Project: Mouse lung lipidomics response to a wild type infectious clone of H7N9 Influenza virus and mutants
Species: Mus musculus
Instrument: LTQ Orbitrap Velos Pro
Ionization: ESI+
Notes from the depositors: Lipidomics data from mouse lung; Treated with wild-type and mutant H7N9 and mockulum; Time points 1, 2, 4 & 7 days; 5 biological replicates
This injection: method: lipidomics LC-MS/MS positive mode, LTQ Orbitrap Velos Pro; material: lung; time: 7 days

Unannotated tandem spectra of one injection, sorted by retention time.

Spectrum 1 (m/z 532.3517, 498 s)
375.1700:100 431.2321:77 487.2943:27

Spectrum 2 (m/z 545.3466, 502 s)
527.4862:100 482.4628:51 500.2826:38 528.4608:37 526.8095:37 487.3613:21 503.2250:18 369.4007:16 481.5814:15 509.2031:15

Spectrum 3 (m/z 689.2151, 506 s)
495.1915:100 194.9564:46 671.4891:42 672.4177:14 504.4462:13 434.2003:9 591.4626:9 613.5877:8 625.7997:7 433.0477:6

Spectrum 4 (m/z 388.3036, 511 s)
329.2141:100 343.1611:76 311.1960:68 332.1239:48 145.0056:46 325.2990:33 371.2503:28 85.0164:28 209.1691:23 370.3271:22

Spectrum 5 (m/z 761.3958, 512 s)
619.3981:100 617.3284:52 201.0747:18 242.1512:13 199.1284:11 615.4152:9 520.2961:6 743.4886:5 506.2018:5 297.2188:4

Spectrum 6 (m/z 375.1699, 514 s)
319.1076:100 375.1701:52 263.0452:48

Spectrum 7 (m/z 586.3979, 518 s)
487.3399:100 568.4041:37 569.4194:30 523.4158:24 541.4630:23 543.0698:22 526.4584:21 431.3007:17 505.4492:9 525.5630:8

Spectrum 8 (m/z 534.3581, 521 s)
489.3068:100 488.3675:40 433.2225:17 432.2481:12 487.3985:4

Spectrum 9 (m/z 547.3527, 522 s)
530.4069:100 529.3976:49 502.3916:23 487.3463:22 362.3285:17 488.3377:13 448.2869:12 515.3477:8 484.4908:8 471.2695:5

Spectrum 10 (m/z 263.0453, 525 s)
245.1962:100 151.0308:44 221.1598:29 203.1936:24 204.8491:22 161.1564:16 109.0414:14 147.1006:14 123.0892:13 207.0920:13

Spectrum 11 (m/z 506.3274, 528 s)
433.2379:100 377.1762:79 489.3000:49 376.1731:45 432.2345:28 375.1735:7 488.3809:7 184.0723:4

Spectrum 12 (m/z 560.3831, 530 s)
542.3232:100 543.3479:98 487.2693:70 515.4557:64 497.4402:36 479.4304:22 524.7566:15 431.0320:11 429.8072:11 518.0492:10

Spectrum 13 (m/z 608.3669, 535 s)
590.3572:100 591.4175:58 563.2137:54 552.4624:49 509.2590:47 510.4817:34 423.3126:29 467.3716:28 545.4260:24 520.5104:23

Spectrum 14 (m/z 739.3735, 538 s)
721.4448:100 722.4081:86 739.3678:71 679.5189:59 707.5585:49 554.5157:44 641.7819:40 640.9596:38 694.4293:36 322.2394:34

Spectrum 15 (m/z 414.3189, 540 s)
369.1675:100 211.1047:53 355.2300:42 193.1501:21 144.9521:17 217.2459:14 397.2625:13 235.1549:13 337.2267:11 137.0105:8

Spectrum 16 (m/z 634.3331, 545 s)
565.3478:100 617.4646:69 520.2879:48 551.3545:25 506.2838:23 532.2919:10 616.4917:6 589.3815:5 141.0867:5 465.1958:5

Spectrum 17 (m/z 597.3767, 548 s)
579.3811:100 541.2997:59 580.3411:53 561.4056:30 552.5427:30 534.5100:24 356.1144:23 467.1893:19 562.2254:19 542.0042:17

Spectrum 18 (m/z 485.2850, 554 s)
467.3276:100 468.3527:75 359.3380:62 440.3594:41 422.3306:40 429.2703:35 353.2780:24 291.3505:21 397.3945:17 441.2802:17

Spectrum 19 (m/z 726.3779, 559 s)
708.4862:100 628.6582:53 666.3593:36 663.5901:34 541.4933:29 610.5936:27 402.3887:25 709.4281:24 690.5291:17 608.2572:16

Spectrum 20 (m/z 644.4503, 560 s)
627.3212:100 626.6959:49 552.3151:36 282.9485:22 600.3674:18 597.1104:18 581.4636:17 628.2740:15 585.2723:14 284.0410:14

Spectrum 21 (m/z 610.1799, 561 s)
355.0674:100 221.0826:21 285.0078:15 299.0599:15 281.0492:11 239.0930:11 415.0339:10 149.0439:10 400.9821:7 418.9917:4

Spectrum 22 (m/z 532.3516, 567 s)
375.1700:100 431.2321:82 487.2943:27 532.3512:5 319.1078:4

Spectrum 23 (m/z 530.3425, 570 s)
313.2718:100 438.2042:28 198.9727:18 155.0100:5 449.2625:5

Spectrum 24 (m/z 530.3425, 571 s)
467.2701:100 485.3221:70 449.3167:33 313.2919:11 438.2229:10 512.3505:6

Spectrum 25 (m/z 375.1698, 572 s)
319.1078:100 375.1703:51 263.0453:50

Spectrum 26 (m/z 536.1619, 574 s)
299.0599:100 281.0494:77 149.0439:55 415.0341:45 344.9738:22 359.0259:15 167.0543:14 417.8546:14 476.8679:14 341.0156:11

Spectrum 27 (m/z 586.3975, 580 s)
487.2970:100 523.4194:21 569.5245:18 431.3542:18 568.3966:17 362.3034:12 505.4663:8 550.3444:6 526.4195:6 551.4241:5

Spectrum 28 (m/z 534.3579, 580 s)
377.1757:100 433.2381:91 376.1732:81 489.3010:47 432.2354:39 375.1713:16 474.8676:10 534.3513:6 195.0006:5 488.2986:4

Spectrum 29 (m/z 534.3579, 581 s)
489.3502:100 488.3905:44 433.2859:18 432.3067:13 487.5499:5

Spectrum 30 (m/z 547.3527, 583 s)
530.5052:100 529.3469:73 502.3764:35 362.2726:34 487.3528:32 538.4087:11 491.2787:9 488.3303:8 489.3634:6 361.4296:5
